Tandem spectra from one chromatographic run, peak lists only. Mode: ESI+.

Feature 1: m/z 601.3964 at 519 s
601.3948:10000
102.0910:6924
216.1227:3059
387.2764:1807
103.0943:1714
386.2712:1552
217.1261:1421
123.1163:1265
300.2062:977
385.2699:904
299.2047:880
298.2032:677
184.1697:599
124.1201:592
218.1279:525
538.4561:505
393.7838:427
554.5415:417

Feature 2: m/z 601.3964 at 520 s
387.4215:10000
216.1067:7842
469.4003:6963
584.5400:5767
583.1343:5215
386.4094:4697
528.8896:4099
418.3311:3923
298.2687:3770
299.2923:3550
300.0883:3079
488.3749:2485
574.4755:2419
538.8933:2314
319.3899:2244
304.3207:2157
543.7375:2042
499.4645:1990
430.3748:1787
217.2354:1755
184.0293:1703
525.5849:1614
540.5228:1604
558.3169:1586
503.3984:1488
520.1155:1479
536.5259:1440
559.0890:1427
493.3023:1421
565.4042:1406
417.3117:1351
468.4976:1318
539.6397:1315
218.1843:1309
438.0081:1262
511.6012:1261

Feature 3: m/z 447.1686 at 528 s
391.1066:10000
447.1691:1356
335.0439:1320
259.0131:638

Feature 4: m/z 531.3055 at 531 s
513.3305:10000
471.2801:3540
472.9381:3374
488.7822:3228
398.0901:2917
465.9219:2886
487.2255:2405
389.3055:2252
414.8672:1735
523.2476:1611
522.3228:1298
490.9648:1226
485.3295:1195
345.3569:1045
251.2663:1042
401.3005:1021
290.2341:984
449.2231:860
196.0934:834
255.2232:831
455.2740:798
225.1390:792
514.3196:733
467.2228:732
457.1731:730
315.3015:693
294.1665:681
360.3605:674
496.5915:643
281.2582:642
472.0317:634
283.2943:601
490.1991:581
443.2446:558
137.0229:500
447.2808:399

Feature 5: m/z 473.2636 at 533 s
372.3151:10000
413.2695:4160
415.3141:3899
371.3619:3564
455.1737:3406
425.3517:2676
373.3639:2113
417.3831:2037
409.3070:1954
331.3143:1913
437.3545:1908
277.9525:1862
332.2240:1565
451.1842:1488
355.2287:1415
429.1609:1346
251.1930:1289
337.3612:1141
329.2295:1108
443.0183:1095
334.2511:990
438.3545:911
175.1169:910
330.2531:908
351.0497:803
183.2364:786
279.0789:778
456.4224:683
302.2939:669
399.2577:656
428.3983:618
287.0286:611
463.9648:584
283.1638:580
345.0939:572
378.2690:569

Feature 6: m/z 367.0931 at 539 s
308.9200:10000
349.3045:4980
350.0583:3677
340.1962:2812
335.2363:1775
348.3869:1663
123.0344:1138
285.2091:986
321.1754:894
307.2177:832
337.1728:749
179.2023:725
251.1152:671
265.2403:618
311.2970:507
293.2682:479
299.2722:450
323.1726:411
210.1204:403
126.9325:388
283.0602:384
191.1097:371
252.9358:331
267.2910:323
167.1508:314
223.2758:311
281.2292:279
304.9847:274
201.1746:262
173.0666:255
150.9524:253
203.1858:248
342.0555:242
187.0081:220

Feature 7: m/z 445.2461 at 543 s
429.2768:10000
437.0480:3418
427.4523:2715
385.3071:1108
403.3047:1105
387.3055:1042
307.2893:724
361.4026:717
413.3046:663
389.2581:489
401.1569:480
359.9524:444
429.8868:413
385.9385:360
409.1284:343
384.4690:328
261.2808:316
428.2967:304
417.1175:296
157.0563:291
297.2196:289
343.2129:277
305.3422:273
371.3654:239
257.1900:202

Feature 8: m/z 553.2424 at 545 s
495.3109:10000
509.5136:1625
535.2944:1339
485.3777:1176
506.6570:679
536.3940:667
477.9864:648
510.3516:612
412.3712:607
490.1068:523
298.1557:518
521.3903:512
475.9311:454
452.6835:368
511.4403:315
493.1921:310
387.3600:289
336.3437:276
421.2613:275
322.8821:269
522.3427:265
177.0930:264
496.2341:253
358.2650:243
413.3380:236
450.3614:234
261.2347:233
269.0733:224
408.7610:201

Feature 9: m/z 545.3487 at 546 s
404.2409:10000
528.4362:5312
485.0316:5273
474.1339:4460
416.3284:4106
537.0541:3308
482.9592:3281
449.4639:2222
505.5984:2177
527.2112:2058
311.1200:2012
513.2198:1932
536.3647:1862
468.1382:1836
415.5016:1543
221.2076:1536
488.4289:1481
497.3807:1477
458.7570:1434
437.8625:1431
485.9351:1239
447.1122:1238
500.3448:1063
274.1458:1058
277.3394:1052
473.4022:914
399.1758:907
514.3758:823
201.1040:822
367.3435:799
426.5065:797
202.1661:776
270.3264:773
326.8011:771
435.4255:765
393.3348:754

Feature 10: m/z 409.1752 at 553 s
391.4582:10000
322.9353:2424
331.2458:2335
367.2342:1802
351.3875:1499
353.3050:1313
251.2079:1068
312.2462:1006
319.3663:955
377.2957:911
207.1208:827
295.2136:824
365.3052:823
329.3680:753
400.3698:744
362.4433:694
151.0982:629
293.2964:586
165.0159:532
393.3799:521
95.0951:509
223.0797:495
141.0265:477
199.2237:465
109.0612:457
321.2861:444
315.1232:439
221.2460:426
126.1027:402
147.1516:394
349.2711:393
297.0275:385
273.3114:363
371.3556:337
368.9580:332
333.0638:298

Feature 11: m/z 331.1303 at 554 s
275.1432:10000
313.3549:8525
175.0363:4250
231.1167:4041
177.0841:2024
227.0950:1943
295.2205:1846
273.3021:1771
299.2418:1711
314.2030:1523
255.0343:1375
253.0649:1368
271.1884:1285
289.3344:1127
139.0828:1093
228.2786:802
306.0117:740
257.1772:648
165.0260:641
303.2858:529
95.0173:523
213.1815:407
148.9979:406
288.1296:396
173.1322:392
275.9755:391
274.1726:340
195.1806:339
189.1887:325
211.1228:314
203.2565:297

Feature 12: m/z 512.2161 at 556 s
495.4520:10000
503.7538:3491
494.5114:2455
197.2049:1180
477.5339:1165
453.4844:967
438.5016:837
426.4725:825
427.8923:697
403.4245:641
488.9275:574
184.1971:563
273.7343:559
496.2846:547
452.4886:528
384.8765:520
440.9260:501
251.8386:464
455.6719:436
145.0234:430
459.4221:401
449.1000:392
343.4063:359
467.4203:321
221.0898:320
358.3810:319
103.0865:316
344.1746:305
470.3056:277
130.0980:275
457.2910:251
370.7038:247
463.3614:245
392.3299:221
408.0094:210
425.2277:207

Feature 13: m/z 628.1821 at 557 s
611.3701:10000
341.3169:5171
415.3217:3040
443.2851:1508
610.4896:1250
566.2780:1056
593.5046:866
350.1873:781
568.0167:764
329.3755:756
437.2669:748
612.2633:642
423.7712:593
385.3858:576
541.0963:513
343.2066:464
197.1791:454
570.5939:452
333.3304:393
528.4256:381
311.0537:357
487.4702:356
409.2889:342
569.2629:313
231.1768:312
246.1662:305
452.2961:303
585.8438:302
396.2871:285
583.9655:266
585.1974:266
310.1846:254
554.5558:249
596.5096:241
441.3792:231
535.4196:224

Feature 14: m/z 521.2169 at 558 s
509.6538:10000
473.6900:9312
503.2864:8730
504.3708:7080
428.8951:4519
468.0961:4246
362.9769:3965
365.2988:3894
293.0694:3237
391.7636:2776
512.6242:2776
305.9758:2710
315.0063:2399
361.8448:2161
413.6920:1691
366.3368:1569
419.2200:1555
477.0592:1511
291.2453:1488
221.1681:1466
490.8404:1422
452.4130:1377
280.6923:1367
318.7726:1344
463.5461:1287
461.2126:1285
392.7731:1210
459.3590:1199
402.8707:1097
441.7838:1052
197.2163:1019
389.7191:975
485.4522:973
464.9890:970
437.2947:966
348.1701:911

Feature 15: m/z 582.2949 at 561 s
495.3674:10000
523.5083:3870
565.2869:2649
564.4622:2491
571.0342:1881
446.8895:1667
522.2375:1664
300.3003:1604
532.2434:1450
527.0527:1184
500.5345:1038
492.2289:997
506.5784:951
479.3061:897
397.4132:884
303.2264:854
428.1942:813
524.5624:804
510.3886:790
502.2326:780
439.2728:775
459.5186:733
573.0565:731
539.9441:659
444.1612:646
496.7421:640
237.0290:624
556.3161:624
272.8135:600
536.5724:570
396.4391:570
521.3206:569
505.8920:559
175.0916:529
309.3578:515
488.4707:488

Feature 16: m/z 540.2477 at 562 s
495.1905:10000
439.1277:6421
369.1826:4783
313.1188:1868
133.0856:870
181.0264:829
195.0404:464
479.2154:406
283.1083:368
209.0572:337
164.0079:323
179.0448:283
320.9260:274
210.1865:256
322.7217:229
194.8618:227
289.1476:218
130.1428:217
200.8934:210
209.9929:201

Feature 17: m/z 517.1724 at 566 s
499.4732:10000
500.5609:4980
229.9337:3306
455.3332:3184
485.4210:2964
424.9637:2710
469.5278:2686
504.2740:2432
449.3403:2202
461.4123:1954
382.9828:1803
407.3177:1785
509.0145:1626
203.0695:1456
377.4569:1364
310.2903:1339
388.3788:1228
477.2399:1210
423.3670:1163
440.8921:1111
389.3498:1035
395.3934:1010
376.4041:998
424.2340:956
475.3199:945
433.3163:934
474.0621:920
356.3833:867
357.3853:811
299.2273:810
454.0205:804
417.3566:787
295.2217:770
303.3152:715
456.2577:679
445.2221:670

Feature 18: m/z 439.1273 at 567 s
421.3686:10000
313.2195:7793
422.3855:4775
379.3184:2983
201.1988:2834
383.2691:2484
430.8489:1941
327.1674:1672
195.0547:1108
423.2171:942
254.1152:895
416.1956:845
253.1197:826
393.4200:767
362.2974:765
351.0661:697
165.1661:695
98.9904:585
335.3366:582
281.2595:543
208.1423:460
283.2019:428
361.2761:427
410.2230:410
109.1504:375
359.0184:354
177.1364:346
429.0805:339
366.8820:322
314.1305:312
318.3470:297
349.4177:288
228.9984:283
341.2586:264
271.2099:254
396.4864:228

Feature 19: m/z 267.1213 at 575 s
249.1445:10000
119.0067:2357
131.0262:2052
207.1406:1981
95.0931:1602
231.2223:1597
225.1768:1389
211.1762:1313
113.0655:1176
151.1601:920
135.1371:862
179.1414:858
125.1382:817
223.2062:665
209.1276:638
147.1573:612
80.8911:545
181.1082:498
169.1190:492
83.0992:425
205.2455:424
197.1451:407
161.0164:372
250.1069:313
208.2325:267
133.1607:251
222.0644:242

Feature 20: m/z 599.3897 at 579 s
298.1782:10000
499.3733:8110
216.0822:6704
184.1021:6021
467.4256:3098
302.2216:2642
385.2914:2419
547.0188:1179
459.3180:1096
537.1925:817
367.3534:611
158.9732:583
202.0372:540
581.3653:452
166.0365:451
543.3917:347
242.1395:276
327.2464:263
532.5128:262

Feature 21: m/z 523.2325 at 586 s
505.4616:10000
463.3669:4592
514.2700:4292
462.4427:3394
514.9863:2712
393.4130:2307
416.3277:2191
420.7994:2172
449.3911:2172
506.3795:2074
249.2663:2002
497.1008:1815
491.4146:1727
351.2651:1715
430.4980:1672
438.0047:1539
291.1615:1520
455.9490:1506
481.2070:1396
507.9908:1360
483.4740:1338
369.8845:1211
433.4287:1099
336.9641:1090
164.8993:1078
359.0574:978
262.1891:911
162.9760:874
493.4014:810
220.1729:786
385.3961:719
183.9584:683
465.8050:676
293.2837:662
490.0629:619
510.5590:619

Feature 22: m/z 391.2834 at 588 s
148.9126:10000
279.1564:7134
113.0327:2690
167.0402:2025
373.2377:1630
71.0352:1495
261.2724:1141
331.2630:698
335.2182:568
374.1834:499
278.3133:425
293.2429:406
163.1088:369
241.1047:273
349.1530:255
297.1603:226
355.2050:214
321.0750:204

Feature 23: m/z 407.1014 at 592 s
351.0920:10000
389.3234:4714
347.1719:1726
349.2916:693
335.3472:674
352.1505:531
239.1743:508
319.3364:434
337.2588:430
398.7024:388
397.8000:380
384.8683:369
377.2664:338
169.0741:338
177.1701:317
285.0949:311
221.1308:293
257.2762:275
206.2619:266
144.0805:258
307.0320:252
177.8474:231
345.2671:223
268.9888:206
362.8156:202

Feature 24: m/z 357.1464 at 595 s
325.1961:10000
283.1752:7266
339.3115:5059
322.0268:4958
113.0385:4685
340.2162:4683
315.2450:4460
299.3718:4263
257.0384:4197
297.1138:4080
265.1772:3750
215.1403:3137
235.2347:2654
286.9928:2373
245.1312:2019
221.2073:1675
326.3555:1644
167.1656:1520
187.2186:1443
293.1767:1418
201.2550:1292
132.9270:1201
224.0501:1071
279.1891:1055
329.3957:1051
281.1361:961
209.1637:932
275.2290:743
207.0941:740
313.1091:538
115.0806:374

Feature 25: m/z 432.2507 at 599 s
331.1302:10000
387.1931:5767
98.9839:1514
105.0699:373
275.0699:300
133.0860:288
210.9508:277
231.0780:247
175.0153:216
208.9538:209

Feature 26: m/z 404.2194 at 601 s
386.2534:10000
311.7950:7017
387.2377:5776
395.7736:4390
344.1659:1989
351.3934:1987
243.1918:1780
327.3539:1768
115.0757:1541
359.2527:1530
341.3458:1376
372.2057:1357
119.0454:1321
366.0933:1277
319.1452:1238
345.2019:1203
333.8571:1162
360.9980:1136
147.0798:972
111.1114:884
335.0020:853
316.2769:786
199.0856:781
260.2437:750
141.1364:739
379.9943:676
128.0076:674
280.9944:671
369.2151:568
187.1064:558
90.9198:534
253.2038:528
125.0244:527
207.0581:466
257.0501:428

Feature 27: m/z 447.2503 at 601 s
353.1878:10000
391.1416:5004
297.1233:1766
165.0307:1489
149.0247:1195
210.9055:946
236.2652:937
133.9017:902
133.8802:887

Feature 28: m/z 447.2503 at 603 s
289.3116:10000
415.3716:6543
141.1276:6489
431.3181:6479
353.1360:3977
307.3436:3269
391.3073:2925
387.2172:2788
99.1010:1838
360.3589:1261
402.0218:1094
355.8517:1091
241.0866:1057
419.3563:1032
401.1920:887
405.1862:880
411.3264:863
242.2797:832
403.3317:817
388.1920:742
298.2176:662
162.0915:646
406.2133:634
371.3551:621
190.1597:621
389.4209:616
335.2764:605
343.2929:544
277.1266:516
207.1670:467
323.1131:407
197.2324:395
329.1882:371
295.3681:351
265.2742:318
281.3514:308

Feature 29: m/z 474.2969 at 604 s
465.9258:10000
439.4217:7612
414.1824:6768
457.3329:5503
333.3890:4685
375.3143:4392
405.9309:4104
455.6572:3630
429.4822:3501
442.4448:3250
341.2757:2908
376.1066:2830
444.5047:2710
369.3132:2671
456.3003:2605
410.6889:2539
165.2105:2302
163.0916:2300
446.4035:2239
191.1608:2184
400.8192:1898
411.4337:1813
220.0978:1812
348.9724:1768
413.1249:1765
418.5066:1740
329.3319:1593
371.2950:1442
212.1799:1427
399.3205:1399
295.2486:1333
339.0499:1232
359.9106:1220
222.1357:1180
259.1485:1170
415.2458:1144

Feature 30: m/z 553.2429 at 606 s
495.2757:10000
544.3615:3547
481.6756:1477
544.9978:933
494.5297:650
315.1286:531
502.4090:441
273.9277:435
493.2945:340
536.2668:326
535.5621:312
221.2000:311
215.2705:254
517.5391:240
432.8451:211

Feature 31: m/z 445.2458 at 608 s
429.2179:10000
437.0677:2878
271.2814:2627
427.2551:2556
385.1715:1168
341.1350:867
367.3865:772
428.4818:753
233.1873:691
343.2512:626
147.0764:593
389.3078:531
355.4288:407
285.1583:373
401.2224:368
394.2255:353
387.3778:344
250.0955:337
282.2948:329
369.2781:326
169.1814:319
188.0812:302
385.8489:294
177.1300:279
195.0610:267
308.0860:238
417.3345:212
351.1145:211

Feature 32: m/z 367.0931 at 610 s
308.9775:10000
340.1544:3325
348.8488:2354
307.3230:1115
247.1801:976
350.1334:737
243.1099:696
321.2603:623
335.2860:620
323.0390:453
304.7851:429
170.9579:356
325.2267:342
317.2596:338
337.2850:309
220.1700:293
263.2931:283
291.0924:281
141.0751:265
211.0792:220
283.2685:213
303.3338:212

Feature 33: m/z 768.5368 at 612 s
467.3804:10000
627.6547:5396
585.5635:3113
385.2760:2177
668.5996:1302
184.0812:1066
750.6238:884
628.5643:866
302.2377:726
709.4858:657
485.3846:556
751.5832:509
669.6039:443
736.5544:424
324.2186:406
747.1974:376
724.4519:372
768.5457:370
386.3859:332
327.2678:308
723.6249:296
468.5315:288
549.6995:269
541.5995:237
667.8372:202
586.5921:202

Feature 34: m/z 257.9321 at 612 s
243.1015:10000
257.9310:1012
134.0001:962
160.8022:699
150.8924:696
136.1116:617

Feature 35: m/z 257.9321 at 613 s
241.2409:10000
216.9702:5063
243.1682:2749
195.2060:2477
240.2302:1864
223.2015:1542
155.1640:1285
145.1794:967
187.1568:765
58.0792:761
221.2233:695
90.0657:648
59.0426:629
153.1042:510
175.1121:492
83.0397:442

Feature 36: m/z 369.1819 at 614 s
313.1199:10000
149.0234:2365
221.0807:1343
369.1780:1055
257.0577:981
327.0788:320
167.0357:265
222.0826:253
119.0493:212
323.0072:200

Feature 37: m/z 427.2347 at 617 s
334.1201:10000
269.1652:9194
409.3183:2563
287.1687:2377
129.0034:2000
315.2914:1204
367.2673:775
185.0413:728
110.9884:690
260.7588:670
296.9556:422
203.1483:398
373.3557:357
386.2747:352
313.0964:351
354.4136:343
289.2591:304
395.4145:250
136.9837:244
112.9654:205
369.1917:204
181.0574:203

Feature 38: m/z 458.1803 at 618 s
441.2639:10000
369.2510:1506
440.2984:1492
387.2399:1141
441.8844:284
398.2826:223
439.3184:205
337.0720:203

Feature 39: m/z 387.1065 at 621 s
331.2168:10000
369.3591:3237
105.0652:2622
355.3492:1925
368.2166:1458
370.4012:1078
275.1577:894
326.7733:698
173.2158:686
316.3807:685
297.3100:565
284.3559:565
126.9383:549
119.0545:538
186.9862:493
243.1202:483
268.9144:458
257.0555:456
235.1194:420
193.2149:413
144.9728:413
167.1357:411
109.0430:378
283.1952:360
287.1686:348
84.9941:346
281.2764:320
247.2568:293
285.0078:290
221.1809:281
367.1408:271
165.1857:269
231.2137:266
329.3766:262
97.0123:259
346.2929:253

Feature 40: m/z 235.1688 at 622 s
175.2104:10000
179.1818:9512
165.1303:8296
191.0808:5215
176.0692:4285
218.2178:3833
167.1007:3369
80.9991:1705
95.0729:1636
113.0740:1603
161.0810:1533
131.1496:1318
122.9814:1014
147.1366:920
199.8673:702

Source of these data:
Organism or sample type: Papio anubis
MS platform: LTQ Orbitrap Velos (Thermo Scientific)
Preparation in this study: Lipid extraction from fetal left ventricle tissue; nanoACQUITY UPLC HSS T3 reverse-phase column, positive ESI, LTQ Orbitrap Velos, m/z 200-2000.
Material: fetal cardiac tissue
Study: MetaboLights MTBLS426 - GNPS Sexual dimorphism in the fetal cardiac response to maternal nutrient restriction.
